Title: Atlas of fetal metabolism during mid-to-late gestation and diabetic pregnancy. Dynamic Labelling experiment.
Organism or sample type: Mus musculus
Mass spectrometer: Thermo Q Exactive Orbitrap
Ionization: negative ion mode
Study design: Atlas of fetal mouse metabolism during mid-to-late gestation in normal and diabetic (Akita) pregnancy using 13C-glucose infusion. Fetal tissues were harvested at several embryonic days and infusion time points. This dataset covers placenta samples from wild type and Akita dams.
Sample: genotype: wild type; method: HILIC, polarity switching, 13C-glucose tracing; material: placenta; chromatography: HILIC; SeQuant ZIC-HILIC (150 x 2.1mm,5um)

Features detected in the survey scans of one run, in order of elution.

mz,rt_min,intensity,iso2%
578.7705,16.41,2.6e4,-
644.7413,16.41,2.4e4,-
399.8627,16.41,2.3e4,-
572.7666,16.41,2.2e4,-
328.8876,16.41,2.1e4,-
398.8390,16.41,2.1e4,-
284.8977,16.41,2.0e4,-
332.8668,16.41,2.0e4,-
352.8666,16.41,1.9e4,-
124.0060,16.41,1.7e4,-
404.8380,16.41,1.5e4,-
94.9824,16.41,1.5e4,-
280.8817,16.41,1.5e4,-
514.7716,16.41,1.3e4,-
620.7359,16.41,1.2e4,-
325.1836,16.41,1.1e4,-
305.2148,16.41,1.1e4,-
132.9221,16.41,9.2e3,-
456.8333,16.47,1.1e5,-
184.9665,16.47,5.8e4,-
522.8028,16.47,4.8e4,-
628.7687,16.47,2.7e4,-
450.8286,16.47,2.5e4,-
499.9198,16.47,2.4e4,-
605.8836,16.47,1.9e4,-
539.9121,16.47,1.9e4,-
388.8646,16.47,1.6e4,-
291.1994,16.47,1.6e4,-
490.8212,16.47,1.5e4,-
386.8464,16.47,1.4e4,-
856.6721,16.47,1.4e4,-
101.9795,16.47,1.3e4,-
146.9646,16.47,1.2e4,-
750.7080,16.47,1.2e4,-
598.7564,16.47,9.3e3,-
562.7964,16.52,2.5e4,-
464.8109,16.52,2.0e4,-
375.8664,16.52,1.8e4,-
504.8027,16.52,1.7e4,-
384.8575,16.52,1.4e4,-
